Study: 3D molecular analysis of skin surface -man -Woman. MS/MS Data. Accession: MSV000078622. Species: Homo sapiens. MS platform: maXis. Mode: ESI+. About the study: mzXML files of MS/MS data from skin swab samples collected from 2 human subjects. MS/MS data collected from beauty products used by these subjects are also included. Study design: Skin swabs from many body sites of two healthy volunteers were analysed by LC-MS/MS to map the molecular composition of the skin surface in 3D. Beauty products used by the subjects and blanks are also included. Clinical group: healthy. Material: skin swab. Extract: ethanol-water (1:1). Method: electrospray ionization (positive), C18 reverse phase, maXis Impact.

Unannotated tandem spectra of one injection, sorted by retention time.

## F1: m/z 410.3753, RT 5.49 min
BIG PEAKS [above 25% of base peak] | 105.0700 / 107.0891 / 119.0832 / 129.0753 / 149.1126 / 157.1232 / 169.0155 / 193.1238 / 195.0342 / 209.1185 / 209.1777 / 231.1006 / 249.2142 / 265.1420 / 265.1744 / 282.2848 / 290.1602 / 300.0439 / 338.3343 / 348.1567 / 355.2423 / 364.1577 / 368.1526 / 376.3313 / 379.2033 / 385.1231 / 403.1829 / 410.3724

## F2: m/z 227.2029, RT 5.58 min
BIG PEAKS [above 25% of base peak] | 97.9897 / 107.0787 / 108.0240 / 121.1028 / 123.0400 / 151.0337 / 151.1071 / 169.1111 / 184.1637 / 185.1103 / 197.1018 / 201.1346 / 209.1241 / 209.1940 / 210.1903 / 225.1098
MID-SIZE PEAKS [5-25%] | 135.0789 / 163.1091

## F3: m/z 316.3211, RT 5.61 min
BIG PEAKS [above 25% of base peak] | 316.3206
MID-SIZE PEAKS [5-25%] | 75.0442 / 101.9034 / 105.0312 / 106.0350 / 116.9535 / 137.9929 / 138.1286 / 139.0235 / 139.1127 / 143.1058 / 149.0582 / 150.0606 / 154.0375 / 156.1269 / 179.1451 / 187.1141 / 226.0305 / 230.0397 / 235.0535 / 241.9938 / 250.2520 / 263.2365 / 267.1614 / 291.1475 / 301.2131 / 306.1802 / 314.3023

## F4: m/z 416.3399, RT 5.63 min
BIG PEAKS [above 25% of base peak] | 416.3400
MID-SIZE PEAKS [5-25%] | 125.0218 / 134.0195 / 187.9183 / 191.1322 / 198.1569 / 201.1439 / 222.9802 / 258.1984 / 290.2621 / 307.3553 / 311.1281 / 313.2802 / 321.8023 / 325.6804 / 371.1413 / 377.1737 / 378.1415 / 396.1607 / 398.1478 / 399.0060 / 399.2366 / 399.3241 / 400.3429 / 400.3748 / 401.2274 / 414.2842 / 414.3611

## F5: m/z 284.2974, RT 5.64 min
BIG PEAKS [above 25% of base peak] | 112.9887 / 131.0034 / 139.1058 / 145.1009 / 146.1119 / 164.1251 / 175.0612 / 207.1719 / 227.2023 / 236.1198 / 243.2340 / 245.0003 / 247.2452 / 248.2508 / 252.2713 / 258.1660 / 264.9121 / 266.2866 / 267.1768 / 269.2118 / 276.1328 / 282.2796
MID-SIZE PEAKS [5-25%] | 149.1346 / 240.2665 / 265.2134 / 281.2126 / 282.3519
SMALL PEAKS [below 5%] | 143.9608

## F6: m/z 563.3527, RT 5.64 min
BIG PEAKS [above 25% of base peak] | 192.1047 / 221.1355 / 251.1630 / 275.1944 / 279.2128 / 280.1823 / 283.2671 / 289.1679 / 320.2368 / 355.2275 / 400.2354 / 403.2391 / 405.2421 / 443.1841 / 446.3068 / 447.2715 / 503.2761 / 503.3006 / 505.3208 / 507.3406 / 520.3456 / 537.3480 / 543.3237 / 561.3388 / 563.3552
MID-SIZE PEAKS [5-25%] | 282.2783 / 313.1675 / 333.1721

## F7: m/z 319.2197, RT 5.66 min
BIG PEAKS [above 25% of base peak] | 85.9689 / 115.0757 / 166.0712 / 171.0737 / 176.1241 / 185.0970 / 188.9948 / 236.2024 / 242.7408 / 299.2001 / 316.3242 / 317.1735 / 317.2042 / 317.3250
MID-SIZE PEAKS [5-25%] | 163.0509 / 171.1023 / 174.1356 / 185.1647 / 203.2347 / 209.1216 / 214.2439 / 295.1893 / 299.3068 / 301.0965 / 303.1583 / 317.0891 / 317.3621 / 317.6706

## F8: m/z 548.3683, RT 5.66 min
BIG PEAKS [above 25% of base peak] | 108.0925 / 116.8525 / 119.0877 / 163.1525 / 177.0842 / 187.1116 / 192.8806 / 199.1415 / 221.1858 / 223.1258 / 231.7517 / 233.1019 / 243.1564 / 251.1189 / 291.1512 / 311.1456 / 401.2713 / 402.2047 / 432.2790 / 501.7782 / 526.5154 / 527.4989 / 531.6792 / 545.3468 / 546.2656 / 546.3378 / 546.3700 / 546.8239

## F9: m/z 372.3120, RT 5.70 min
BIG PEAKS [above 25% of base peak] | 372.3106
MID-SIZE PEAKS [5-25%] | 136.0197 / 148.0862 / 149.0541 / 152.8934 / 161.1223 / 179.1077 / 186.0480 / 199.1439 / 204.1291 / 255.2289 / 268.2628 / 269.2660 / 280.3051 / 288.1563 / 308.1612 / 310.2505 / 311.1907 / 313.2334 / 314.1538 / 315.6689 / 320.2505 / 329.1586 / 329.7185 / 337.1941 / 355.1106 / 355.7071 / 367.1790

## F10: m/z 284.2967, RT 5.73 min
BIG PEAKS [above 25% of base peak] | 178.1477 / 241.0907 / 284.2970
MID-SIZE PEAKS [5-25%] | 86.9738 / 107.0788 / 150.9972 / 163.1436 / 188.0737 / 195.1732 / 199.0543 / 210.1271 / 213.1265 / 223.1346 / 232.9073 / 240.2231 / 241.2205 / 241.2514 / 242.2881 / 244.2409 / 254.2848 / 255.2895 / 256.9872 / 257.1053 / 265.1160 / 265.1808 / 279.6993 / 282.2848

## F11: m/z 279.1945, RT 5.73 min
BIG PEAKS [above 25% of base peak] | 157.0584 / 167.1474 / 210.9501 / 279.1926
MID-SIZE PEAKS [5-25%] | 109.1004 / 126.1324 / 155.1412 / 165.0493 / 165.0876 / 183.0798 / 219.1013 / 257.9484 / 260.2004 / 263.2043 / 265.2392 / 275.3461 / 277.1257 / 277.1621

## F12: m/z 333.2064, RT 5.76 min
BIG PEAKS [above 25% of base peak] | 133.0810 / 135.0282 / 139.1105 / 144.1147 / 236.2084 / 249.1828 / 261.8435 / 267.1420 / 281.1324 / 290.2111 / 292.1877 / 300.1370 / 315.1899 / 316.1965 / 331.1479
MID-SIZE PEAKS [5-25%] | 161.1276 / 277.1025
SMALL PEAKS [below 5%] | 248.7369

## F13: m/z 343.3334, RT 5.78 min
BIG PEAKS [above 25% of base peak] | 180.1080 / 193.0463 / 240.2322 / 255.2271 / 282.2778 / 327.3379 / 341.2116 / 343.3337
MID-SIZE PEAKS [5-25%] | 109.0982 / 123.1196 / 135.0790 / 172.1111 / 176.1159 / 180.0306 / 192.0962 / 195.0980 / 211.2015 / 212.1165 / 213.1874 / 229.1500 / 245.1308 / 252.0877 / 282.1342 / 307.2571 / 313.9495 / 317.0107 / 323.2601 / 326.3160

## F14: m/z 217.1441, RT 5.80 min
BIG PEAKS [above 25% of base peak] | 76.0875 / 107.0829 / 162.8119 / 171.1387 / 174.9979 / 177.0099 / 179.0626 / 183.1121 / 183.1390 / 186.1354 / 192.0880 / 199.1385 / 208.1009

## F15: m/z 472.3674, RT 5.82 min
BIG PEAKS [above 25% of base peak] | 236.1546 / 472.3669
MID-SIZE PEAKS [5-25%] | 98.9714 / 126.0564 / 144.0813 / 144.1028 / 175.8837 / 178.9189 / 191.1459 / 209.1243 / 216.1385 / 223.1257 / 237.1539 / 241.1463 / 313.2237 / 318.2134 / 325.2171 / 355.1486 / 390.8820 / 410.3599 / 446.1847 / 454.3477 / 455.3367 / 456.3481 / 457.1946 / 459.2694 / 470.2882 / 470.3868

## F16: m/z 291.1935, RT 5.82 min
BIG PEAKS [above 25% of base peak] | 117.0677 / 145.1391 / 160.1308 / 192.1432 / 192.2288 / 194.8702 / 208.1211 / 217.1609 / 247.1950 / 262.0884 / 275.1895 / 289.1712 / 289.2863 / 291.1918
MID-SIZE PEAKS [5-25%] | 144.0980 / 265.2166

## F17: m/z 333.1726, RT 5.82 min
BIG PEAKS [above 25% of base peak] | 253.2146
MID-SIZE PEAKS [5-25%] | 141.1058 / 154.8712 / 163.1169 / 187.1551 / 197.1886 / 207.9804 / 215.1770 / 233.1565 / 236.1686 / 237.2250 / 251.1629 / 254.2187 / 255.2189 / 256.9138 / 281.7735 / 291.1952 / 331.0923 / 331.1407
SMALL PEAKS [below 5%] | 253.2964

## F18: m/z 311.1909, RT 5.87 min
BIG PEAKS [above 25% of base peak] | 193.1208 / 296.2938
MID-SIZE PEAKS [5-25%] | 95.0491 / 109.0276 / 111.0402 / 119.0854 / 121.0964 / 125.0908 / 135.1138 / 139.1105 / 141.1248 / 142.9964 / 151.0681 / 172.1034 / 193.1571 / 197.1467 / 237.1791 / 253.2204 / 266.2905 / 267.2755 / 273.1807 / 278.2899 / 293.2090 / 295.1989 / 296.1028 / 296.2501 / 296.7402 / 309.2037

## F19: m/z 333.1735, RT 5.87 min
BIG PEAKS [above 25% of base peak] | 253.2132
MID-SIZE PEAKS [5-25%] | 133.0856 / 149.0592 / 160.0179 / 172.8510 / 202.0730 / 209.1589 / 219.2041 / 237.2220 / 253.2648 / 254.2133 / 255.1964 / 255.2360 / 256.2014 / 272.2247 / 289.1825 / 313.2697 / 315.1958 / 316.2496 / 331.1862
SMALL PEAKS [below 5%] | 111.9860 / 176.9411 / 182.1573 / 210.1589 / 227.1632 / 239.2340 / 253.3060 / 273.2091

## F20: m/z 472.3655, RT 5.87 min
BIG PEAKS [above 25% of base peak] | 472.3611
MID-SIZE PEAKS [5-25%] | 135.0421 / 136.1151 / 165.1260 / 171.0919 / 177.1291 / 188.1338 / 189.8576 / 209.0495 / 236.1490 / 243.1160 / 243.1626 / 249.1836 / 269.1873 / 278.2036 / 287.1374 / 293.2297 / 311.1806 / 313.2680 / 327.2409 / 348.1399 / 367.1426 / 383.2585 / 387.1568 / 390.1662 / 417.3237 / 454.3509 / 469.0325

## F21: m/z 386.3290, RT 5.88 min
BIG PEAKS [above 25% of base peak] | 386.3283
MID-SIZE PEAKS [5-25%] | 103.0155 / 112.0723 / 142.0721 / 150.1010 / 173.0577 / 175.1217 / 188.1803 / 195.1232 / 207.0286 / 220.9283 / 233.1656 / 247.2232 / 270.2478 / 275.1942 / 279.2203 / 306.1108 / 307.1891 / 309.2387 / 327.2542 / 346.1412 / 348.1807 / 348.2513 / 349.1320 / 367.1376 / 378.8452 / 383.1105 / 384.2566

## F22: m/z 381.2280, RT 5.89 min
BIG PEAKS [above 25% of base peak] | 381.2253
MID-SIZE PEAKS [5-25%] | 110.0713 / 165.0851 / 172.9137 / 193.1211 / 208.0148 / 211.0108 / 212.1282 / 219.2453 / 234.1908 / 240.7787 / 256.1138 / 304.2090 / 307.1879 / 325.2566 / 327.3057 / 334.1790 / 341.1457 / 363.2544 / 379.2469
SMALL PEAKS [below 5%] | 102.0381 / 144.8587 / 329.2385 / 362.2499 / 366.3867

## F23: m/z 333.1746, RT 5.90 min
BIG PEAKS [above 25% of base peak] | 253.2147 / 254.2190 / 272.2144 / 331.1877
MID-SIZE PEAKS [5-25%] | 136.9732 / 151.1146 / 154.8018 / 158.9723 / 173.1336 / 177.1397 / 185.1646 / 188.1174 / 203.1438 / 203.8536 / 220.1716 / 229.0960 / 233.1656 / 234.1665 / 239.2494 / 252.1637 / 255.2201 / 277.8020 / 313.1814
SMALL PEAKS [below 5%] | 254.7524 / 273.2135 / 329.9286

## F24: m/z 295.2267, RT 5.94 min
BIG PEAKS [above 25% of base peak] | 93.0570 / 95.0470 / 111.1177 / 113.0858 / 136.1149 / 136.8286 / 141.1174 / 142.1290 / 147.1238 / 152.0799 / 157.1006 / 160.1302 / 161.0642 / 161.1248 / 171.0968 / 197.1269 / 201.1599 / 221.2268 / 241.1924 / 251.1972 / 253.0744 / 253.2106 / 257.2614 / 277.2115 / 293.2102 / 293.2367 / 295.2224
MID-SIZE PEAKS [5-25%] | 123.1107

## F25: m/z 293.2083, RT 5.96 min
BIG PEAKS [above 25% of base peak] | 160.1313 / 161.1376 / 293.2087
MID-SIZE PEAKS [5-25%] | 133.1017 / 135.0813 / 161.9977 / 162.0535 / 177.1237 / 190.1291 / 204.9120 / 206.2418 / 209.1012 / 215.0280 / 220.0564 / 223.0989 / 228.1510 / 242.1982 / 248.1690 / 253.2203 / 261.1354 / 263.0880 / 273.2221 / 274.2111 / 276.1722 / 278.2366 / 291.1373 / 291.1890
SMALL PEAKS [below 5%] | 248.9503

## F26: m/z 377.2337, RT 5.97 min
BIG PEAKS [above 25% of base peak] | 115.0863 / 178.1689 / 233.1473 / 253.0937 / 253.2138 / 254.2151 / 279.1038 / 293.2125 / 317.2129 / 319.1263 / 333.1500 / 353.1746 / 357.2180 / 360.1996 / 375.2121 / 375.2513 / 375.3698 / 377.2333
MID-SIZE PEAKS [5-25%] | 189.0275 / 213.1555 / 227.1331 / 289.1434 / 318.2133 / 335.1656 / 352.1655 / 361.2731 / 374.3301 / 374.3840

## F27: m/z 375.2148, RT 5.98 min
BIG PEAKS [above 25% of base peak] | 243.1842 / 253.2122 / 254.2183 / 289.1812 / 316.9931 / 327.1076 / 330.1237 / 335.1604 / 355.1972 / 375.2150
MID-SIZE PEAKS [5-25%] | 123.0754 / 152.0506 / 191.1733 / 201.1376 / 215.0572 / 253.0810 / 253.1570 / 255.2227 / 255.9513 / 256.1105 / 280.1121 / 286.1601 / 297.2442 / 315.1568 / 317.2129 / 369.1766 / 372.2422 / 373.2143

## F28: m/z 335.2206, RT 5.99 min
BIG PEAKS [above 25% of base peak] | 80.0065 / 177.1690 / 191.1102 / 212.1719 / 233.8744 / 239.1480 / 253.2122 / 254.2170 / 254.2261 / 289.1782 / 289.2018 / 293.0663 / 294.1439 / 333.1649 / 335.2179
MID-SIZE PEAKS [5-25%] | 92.8883 / 100.9774 / 146.0687 / 255.2166 / 256.1363 / 256.2318 / 300.2441 / 333.2049 / 333.2812
SMALL PEAKS [below 5%] | 77.0873

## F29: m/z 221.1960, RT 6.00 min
BIG PEAKS [above 25% of base peak] | 107.0830 / 109.1005 / 164.0537 / 175.1166 / 180.0789 / 188.1722 / 200.1849 / 213.1965
MID-SIZE PEAKS [5-25%] | 107.1056 / 143.0107 / 185.9727 / 211.0688 / 219.1394

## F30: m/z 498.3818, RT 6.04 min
BIG PEAKS [above 25% of base peak] | 236.1486 / 498.3774
MID-SIZE PEAKS [5-25%] | 93.0686 / 97.0993 / 133.0809 / 134.0931 / 162.1117 / 163.0303 / 169.0309 / 183.1012 / 189.0903 / 236.2113 / 237.1513 / 245.1308 / 253.1125 / 282.2813 / 310.7381 / 338.2220 / 361.9656 / 372.1690 / 397.2146 / 409.1429 / 480.3675 / 483.3286 / 495.3070 / 495.3439 / 496.3001 / 496.7613

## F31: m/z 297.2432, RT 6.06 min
BIG PEAKS [above 25% of base peak] | 93.0743 / 125.0928 / 133.0970 / 172.9947 / 203.2145 / 205.1427 / 253.1790 / 257.2434 / 257.2646 / 263.1201 / 269.3028 / 279.2292
MID-SIZE PEAKS [5-25%] | 237.8228 / 240.9514

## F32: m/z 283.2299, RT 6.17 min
BIG PEAKS [above 25% of base peak] | 281.1730
MID-SIZE PEAKS [5-25%] | 109.1003 / 126.1346 / 128.9826 / 147.1164 / 149.1320 / 192.9496 / 207.1746 / 208.2646 / 209.1876 / 221.2310 / 243.2276 / 250.8506 / 251.1975 / 265.1840 / 265.2100 / 266.2222 / 280.9321 / 281.7066
SMALL PEAKS [below 5%] | 129.0527

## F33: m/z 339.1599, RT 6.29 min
BIG PEAKS [above 25% of base peak] | 339.1578
MID-SIZE PEAKS [5-25%] | 117.0580 / 118.0581 / 142.9344 / 154.9577 / 160.1185 / 163.0760 / 175.1347 / 177.0521 / 182.0014 / 221.1470 / 247.1416 / 261.1031 / 268.7283 / 277.2116 / 291.2391 / 291.7521 / 291.8813 / 322.2518 / 337.2351 / 337.2674
SMALL PEAKS [below 5%] | 162.8626 / 201.2504 / 213.0857 / 337.1906

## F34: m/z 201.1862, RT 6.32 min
BIG PEAKS [above 25% of base peak] | 201.1833
MID-SIZE PEAKS [5-25%] | 95.0666 / 101.0556 / 109.0984 / 117.0914 / 136.0826 / 140.1406 / 155.0645 / 161.1024 / 163.1475 / 165.1619 / 167.1450 / 173.1495 / 181.1515 / 182.9561 / 184.1047 / 184.1911 / 189.1152 / 199.1880
SMALL PEAKS [below 5%] | 93.0745

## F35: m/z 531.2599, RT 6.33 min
BIG PEAKS [above 25% of base peak] | 531.2566
MID-SIZE PEAKS [5-25%] | 131.0820 / 137.8902 / 170.0600 / 204.0812 / 210.1099 / 241.2145 / 272.1292 / 277.1822 / 283.3058 / 307.1809 / 314.2497 / 383.2706 / 384.1008 / 385.3109 / 385.7447 / 393.0928 / 449.4869 / 450.1539 / 459.2782 / 468.2400 / 487.2269 / 488.2466 / 490.2276 / 491.3078 / 509.7856 / 528.3372 / 529.3450

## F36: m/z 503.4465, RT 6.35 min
BIG PEAKS [above 25% of base peak] | 236.1449 / 370.3292 / 407.3336 / 500.3945 / 501.3012 / 501.3957 / 503.4408
MID-SIZE PEAKS [5-25%] | 105.1372 / 118.0905 / 130.1220 / 131.0658 / 133.0855 / 160.1346 / 163.1472 / 241.0194 / 261.1192 / 269.2450 / 328.1953 / 333.2007 / 338.6683 / 340.0325 / 363.3083 / 371.3900 / 424.3632 / 441.3084 / 476.0014 / 483.2848 / 500.5032

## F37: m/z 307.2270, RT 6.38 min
BIG PEAKS [above 25% of base peak] | 163.1497 / 224.1672 / 245.0685 / 258.8600 / 289.1990 / 307.2279
MID-SIZE PEAKS [5-25%] | 119.0158 / 149.0961 / 163.0659 / 220.0946 / 272.8811 / 305.1675 / 305.2023 / 305.3109
SMALL PEAKS [below 5%] | 179.7823

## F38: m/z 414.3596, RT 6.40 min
BIG PEAKS [above 25% of base peak] | 414.3562
MID-SIZE PEAKS [5-25%] | 101.0154 / 119.0832 / 122.9497 / 129.0866 / 144.1004 / 147.1119 / 189.1534 / 216.1180 / 217.1990 / 237.2158 / 293.2126 / 297.2803 / 311.7742 / 327.0825 / 333.1351 / 335.1475 / 351.1525 / 352.1581 / 355.3098 / 358.1818 / 368.3627 / 369.1638 / 369.2227 / 370.1728 / 377.1735 / 399.2682 / 412.3451

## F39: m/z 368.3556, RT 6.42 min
BIG PEAKS [above 25% of base peak] | 368.3534
MID-SIZE PEAKS [5-25%] | 142.9843 / 149.0129 / 161.0997 / 178.9560 / 197.1577 / 201.1883 / 219.2127 / 235.0992 / 239.1216 / 262.2010 / 273.7827 / 285.1341 / 310.3114 / 313.1741 / 326.1723 / 328.2062 / 338.7273 / 341.2153 / 346.2116 / 366.1434 / 366.2700
SMALL PEAKS [below 5%] | 182.0175 / 226.1592 / 276.1589 / 322.0518 / 345.1530 / 351.3181

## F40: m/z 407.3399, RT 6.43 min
BIG PEAKS [above 25% of base peak] | 97.1032 / 107.0828 / 123.0180 / 171.1099 / 193.0905 / 211.1292 / 221.1145 / 229.1290 / 233.1077 / 239.1507 / 240.1551 / 257.2430 / 266.1766 / 301.2792 / 306.8038 / 307.2049 / 315.1920 / 330.1778 / 333.2516 / 339.1587 / 340.2895 / 375.1506 / 387.2661 / 405.1632 / 405.2847
MID-SIZE PEAKS [5-25%] | 187.0270 / 307.0549 / 384.3148

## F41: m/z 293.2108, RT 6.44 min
BIG PEAKS [above 25% of base peak] | 293.2104
MID-SIZE PEAKS [5-25%] | 84.0640 / 125.0974 / 160.1369 / 165.0928 / 225.1852 / 229.1292 / 241.0135 / 251.1219 / 253.0970 / 257.1979 / 273.1379 / 277.2152 / 291.1990 / 291.2428

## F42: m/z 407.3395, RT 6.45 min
BIG PEAKS [above 25% of base peak] | 109.1025 / 116.0706 / 169.1967 / 177.1013 / 205.0802 / 209.0438 / 239.1500 / 257.2490 / 258.0476 / 270.1366 / 291.1579 / 291.2088 / 295.7126 / 298.1612 / 319.1585 / 331.1770 / 339.1490 / 341.2193 / 359.2222 / 363.3227 / 373.2375 / 387.2821 / 387.9169 / 388.2305 / 405.2192 / 405.2758 / 405.3479 / 407.3424

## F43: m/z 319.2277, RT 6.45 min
BIG PEAKS [above 25% of base peak] | 301.2125 / 302.2177 / 319.2245
MID-SIZE PEAKS [5-25%] | 131.0865 / 141.9535 / 163.1423 / 166.1275 / 176.8829 / 195.0565 / 208.1441 / 231.1490 / 253.0685 / 253.1096 / 263.8732 / 274.1915 / 278.2500 / 279.2103 / 284.2746 / 285.2351 / 297.0625 / 301.1413 / 303.2240 / 304.0702 / 316.2921 / 317.1209 / 317.2136 / 317.2839 / 317.3229

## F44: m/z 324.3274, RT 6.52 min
BIG PEAKS [above 25% of base peak] | 324.3259
MID-SIZE PEAKS [5-25%] | 97.0758 / 163.0482 / 217.1901 / 233.0679 / 249.1011 / 249.1796 / 265.2424 / 277.2217 / 279.2277 / 281.2258 / 285.1476 / 285.2653 / 304.2367 / 322.2091 / 322.2377
SMALL PEAKS [below 5%] | 276.0400

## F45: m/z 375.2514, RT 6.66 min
BIG PEAKS [above 25% of base peak] | 375.2520
MID-SIZE PEAKS [5-25%] | 124.9908 / 227.1035 / 243.0480 / 247.9782 / 254.0544 / 257.1823 / 258.8926 / 259.1745 / 264.0417 / 265.1424 / 267.1587 / 289.1107 / 290.8968 / 314.1900 / 315.1962 / 317.6744 / 328.6830 / 331.1955 / 331.2354 / 334.1394 / 335.2536 / 336.7018 / 349.8245 / 356.3127 / 357.7530 / 373.2764 / 373.3072

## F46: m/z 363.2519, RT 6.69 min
BIG PEAKS [above 25% of base peak] | 363.2501
MID-SIZE PEAKS [5-25%] | 137.0035 / 140.9924 / 152.0532 / 197.1384 / 203.1354 / 213.0337 / 223.1288 / 234.9164 / 241.7773 / 255.2133 / 265.2556 / 281.1058 / 282.9776 / 299.1312 / 305.3209 / 320.1953 / 321.2308 / 322.2487 / 324.3887 / 327.2842 / 339.2224 / 345.2495 / 350.4014 / 355.2162 / 356.6768 / 361.2301 / 361.2810

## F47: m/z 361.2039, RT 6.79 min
BIG PEAKS [above 25% of base peak] | 281.2468 / 282.2451 / 359.2524
MID-SIZE PEAKS [5-25%] | 119.0941 / 128.9329 / 133.0811 / 172.2157 / 182.1922 / 199.1302 / 215.2091 / 233.1505 / 235.0567 / 252.1764 / 253.1191 / 253.1508 / 262.3269 / 274.2542 / 281.2123 / 281.2927 / 281.3194 / 283.8453 / 284.2679 / 302.1437 / 309.2842 / 327.2734 / 338.1492 / 359.2142 / 359.3467

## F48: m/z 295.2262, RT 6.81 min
BIG PEAKS [above 25% of base peak] | 105.0638 / 123.1163 / 142.1218 / 160.1339 / 197.1914 / 234.1756 / 234.2304 / 252.1731 / 253.1443 / 293.2043 / 293.2412
MID-SIZE PEAKS [5-25%] | 126.9787 / 143.9427 / 153.0954 / 158.9572 / 162.1295 / 163.1473 / 213.1527 / 218.1797 / 239.2339 / 252.9417 / 265.7386 / 273.7631 / 277.2582 / 279.2231 / 293.3011

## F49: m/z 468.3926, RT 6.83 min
BIG PEAKS [above 25% of base peak] | 144.9330 / 221.1353 / 245.1434 / 257.2680 / 268.0796 / 283.1816 / 290.2144 / 301.2695 / 337.1612 / 341.1640 / 345.6746 / 351.2100 / 391.7755 / 430.2121 / 451.3575 / 452.2883 / 466.3766
MID-SIZE PEAKS [5-25%] | 100.9893 / 137.1083 / 251.1606 / 254.1903 / 265.2553 / 338.9949 / 347.1563 / 379.1588 / 381.1223 / 407.3319 / 458.3100

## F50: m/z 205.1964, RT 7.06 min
BIG PEAKS [above 25% of base peak] | 205.1946
MID-SIZE PEAKS [5-25%] | 93.0698 / 122.1013 / 123.1107 / 135.1113 / 150.1398 / 203.0755 / 203.0954 / 203.1521
SMALL PEAKS [below 5%] | 116.1584

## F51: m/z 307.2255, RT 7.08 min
BIG PEAKS [above 25% of base peak] | 307.2223
MID-SIZE PEAKS [5-25%] | 131.0818 / 145.1055 / 145.1270 / 147.1335 / 157.0708 / 171.1281 / 175.1479 / 177.1237 / 177.1634 / 211.0656 / 215.0950 / 223.0898 / 225.1845 / 241.1956 / 245.0747 / 248.1815 / 260.2099 / 267.1921 / 270.2247 / 285.1609 / 287.1203 / 289.1879 / 305.1320 / 305.1553 / 305.2097 / 305.2538 / 305.2978
